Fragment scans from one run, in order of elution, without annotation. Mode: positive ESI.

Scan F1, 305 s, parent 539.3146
Product m/z | Int. [%]
93.0688 | 17
145.1071 | 17
249.1415 | 16
279.2340 | 16
342.2378 | 23
393.2354 | 17
455.2917 | 17
521.3080 | 29
529.5989 | 21
539.3175 | 100

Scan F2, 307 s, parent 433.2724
Product m/z | Int. [%]
116.0168 | 31
133.0640 | 62
162.0235 | 42
195.2047 | 30
237.2192 | 54
325.1477 | 32
377.2276 | 35
377.2948 | 32
416.2468 | 51
433.2726 | 100

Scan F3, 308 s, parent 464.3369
Product m/z | Int. [%]
129.0712 | 8
161.1386 | 7
165.1268 | 7
189.1297 | 7
245.1394 | 8
257.2205 | 7
293.0928 | 7
305.8292 | 8
309.0942 | 7
464.3382 | 100

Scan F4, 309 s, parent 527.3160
Product m/z | Int. [%]
131.0859 | 25
145.0609 | 37
162.0269 | 35
171.1146 | 31
175.1156 | 32
185.1240 | 32
381.0831 | 29
391.0373 | 25
509.3211 | 39
527.3141 | 100

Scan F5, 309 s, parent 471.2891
Product m/z | Int. [%]
109.1029 | 19
147.1165 | 19
162.0238 | 29
186.9956 | 19
349.1714 | 19
379.2310 | 29
390.2501 | 21
394.9892 | 21
436.2451 | 29
471.2871 | 100

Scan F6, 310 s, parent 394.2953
Product m/z | Int. [%]
93.0684 | 6
94.0914 | 6
105.0710 | 8
107.0109 | 6
149.1306 | 6
269.0202 | 7
333.2024 | 35
334.2024 | 15
392.2829 | 8
394.2957 | 100

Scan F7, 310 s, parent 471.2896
Product m/z | Int. [%]
116.0156 | 45
123.1169 | 30
135.1203 | 49
162.0245 | 35
163.1470 | 35
191.1826 | 26
236.0858 | 34
269.2656 | 27
454.2603 | 70
471.2887 | 100

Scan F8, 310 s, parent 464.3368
Product m/z | Int. [%]
145.1017 | 21
149.0942 | 22
153.0940 | 27
177.1136 | 22
196.0429 | 25
249.1562 | 23
352.1736 | 23
354.8921 | 29
360.2621 | 21
464.3327 | 100

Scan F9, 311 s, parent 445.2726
Product m/z | Int. [%]
116.0172 | 27
123.1170 | 16
162.0228 | 46
249.2227 | 37
250.2334 | 17
324.2402 | 28
342.2392 | 18
428.2380 | 68
430.2481 | 27
445.2711 | 100

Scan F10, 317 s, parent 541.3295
Product m/z | Int. [%]
162.0237 | 48
189.1711 | 31
191.1772 | 26
257.1076 | 27
283.2690 | 36
389.2281 | 28
391.2738 | 31
533.0857 | 30
539.6025 | 27
541.3331 | 100

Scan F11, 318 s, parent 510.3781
Product m/z | Int. [%]
120.0885 | 10
172.1716 | 9
179.1793 | 9
211.0248 | 11
239.0914 | 10
295.1152 | 10
309.1439 | 9
461.1966 | 9
504.8303 | 10
510.3783 | 100

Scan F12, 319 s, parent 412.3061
Product m/z | Int. [%]
85.0286 | 8
101.0695 | 9
129.0649 | 10
130.0509 | 9
147.0771 | 10
175.1239 | 7
209.1918 | 7
290.1754 | 7
395.2979 | 13
412.3047 | 100

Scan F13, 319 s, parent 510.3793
Product m/z | Int. [%]
85.0274 | 9
90.0540 | 9
144.1044 | 9
249.1567 | 8
266.2076 | 32
395.4849 | 10
491.8272 | 10
507.9718 | 11
508.2857 | 14
510.3794 | 100

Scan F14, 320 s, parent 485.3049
Product m/z | Int. [%]
123.1135 | 66
166.1472 | 47
267.1735 | 42
272.9546 | 42
325.2126 | 55
393.2031 | 54
452.2633 | 48
468.2782 | 100
480.1626 | 43
485.3039 | 77

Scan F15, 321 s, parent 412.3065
Product m/z | Int. [%]
95.0857 | 12
111.1147 | 10
121.1003 | 10
123.1167 | 9
129.0672 | 8
137.1349 | 9
165.1245 | 7
191.1807 | 9
378.2614 | 7
412.3056 | 100

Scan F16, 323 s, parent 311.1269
Product m/z | Int. [%]
142.9377 | 46
161.1414 | 23
240.8807 | 28
249.1410 | 24
259.2083 | 24
265.2256 | 23
268.2664 | 68
272.9941 | 27
295.2281 | 23
311.1302 | 100

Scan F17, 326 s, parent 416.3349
Product m/z | Int. [%]
85.0272 | 16
87.0390 | 10
95.0863 | 8
142.9440 | 8
215.0215 | 8
237.2125 | 10
339.2598 | 8
388.1768 | 8
414.3110 | 10
416.3389 | 100

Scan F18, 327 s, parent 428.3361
Product m/z | Int. [%]
97.0292 | 21
123.0439 | 21
151.1465 | 17
165.0914 | 18
218.0250 | 20
255.1683 | 17
315.1605 | 18
361.2122 | 28
426.3170 | 73
428.3383 | 100

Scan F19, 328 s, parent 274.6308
Product m/z | Int. [%]
147.1179 | 36
161.1449 | 38
172.9734 | 42
175.1475 | 35
190.9888 | 44
208.9987 | 37
232.9967 | 62
250.9790 | 39
251.0096 | 100
263.1206 | 56

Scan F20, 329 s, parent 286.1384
Product m/z | Int. [%]
98.9759 | 52
107.0882 | 50
121.1010 | 37
135.1142 | 47
190.9853 | 55
208.9991 | 72
232.9968 | 91
251.0056 | 57
257.2274 | 100
263.1219 | 61

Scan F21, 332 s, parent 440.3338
Product m/z | Int. [%]
85.0293 | 67
100.1175 | 22
106.0779 | 25
137.1351 | 23
277.0928 | 20
321.2564 | 21
361.1101 | 21
379.2590 | 20
438.3214 | 57
440.3365 | 100

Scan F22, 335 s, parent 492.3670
Product m/z | Int. [%]
85.0236 | 11
94.0741 | 9
99.0819 | 9
119.0844 | 10
133.0910 | 9
135.0926 | 11
200.1492 | 10
258.2662 | 15
281.0847 | 11
492.3703 | 100

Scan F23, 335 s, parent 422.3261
Product m/z | Int. [%]
106.0491 | 9
109.1023 | 7
205.2270 | 7
361.2420 | 11
377.2251 | 7
407.2337 | 7
411.2194 | 8
420.2851 | 8
420.3300 | 7
422.3266 | 100

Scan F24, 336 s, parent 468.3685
Product m/z | Int. [%]
109.0985 | 10
123.1161 | 7
176.1475 | 7
289.2479 | 8
307.2648 | 12
325.2765 | 7
359.1402 | 7
466.3445 | 9
466.3510 | 7
468.3679 | 100

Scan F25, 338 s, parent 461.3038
Product m/z | Int. [%]
144.0113 | 28
161.1337 | 31
247.2536 | 40
265.2499 | 41
265.2870 | 29
267.2628 | 35
397.2687 | 28
398.2895 | 27
459.2630 | 36
461.3072 | 100

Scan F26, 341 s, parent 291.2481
Product m/z | Int. [%]
85.0989 | 41
121.0997 | 49
133.0860 | 37
141.0997 | 40
151.0955 | 100
176.1265 | 49
231.2124 | 48
231.9246 | 44
257.2155 | 45
281.1982 | 45

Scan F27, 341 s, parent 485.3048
Product m/z | Int. [%]
151.1463 | 46
162.0230 | 43
163.1013 | 27
231.0489 | 26
289.2509 | 44
297.2075 | 25
465.4611 | 28
483.3077 | 26
483.3192 | 39
485.3014 | 100

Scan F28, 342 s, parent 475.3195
Product m/z | Int. [%]
144.0114 | 27
154.1234 | 17
162.0216 | 43
279.2685 | 24
382.2721 | 21
456.2825 | 18
458.2885 | 18
473.2686 | 24
473.2978 | 32
475.3202 | 100

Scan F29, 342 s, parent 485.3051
Product m/z | Int. [%]
95.0812 | 28
116.0185 | 33
162.0260 | 35
184.0716 | 29
290.2566 | 29
329.1928 | 28
361.2459 | 35
391.1519 | 28
477.2559 | 31
485.3015 | 100

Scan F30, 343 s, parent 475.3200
Product m/z | Int. [%]
97.0997 | 31
116.0185 | 33
123.1145 | 47
144.0077 | 33
144.0244 | 28
162.0221 | 55
225.1541 | 27
279.2719 | 26
458.2877 | 40
475.3213 | 100

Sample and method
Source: Homo sapiens
MS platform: maXis
Study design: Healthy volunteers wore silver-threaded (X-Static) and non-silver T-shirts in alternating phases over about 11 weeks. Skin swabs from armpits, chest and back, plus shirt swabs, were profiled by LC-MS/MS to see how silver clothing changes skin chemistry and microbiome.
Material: skin swab, armpit
Method: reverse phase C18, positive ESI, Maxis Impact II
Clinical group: healthy
Time: Week 7
Study: Lululemon clothes study
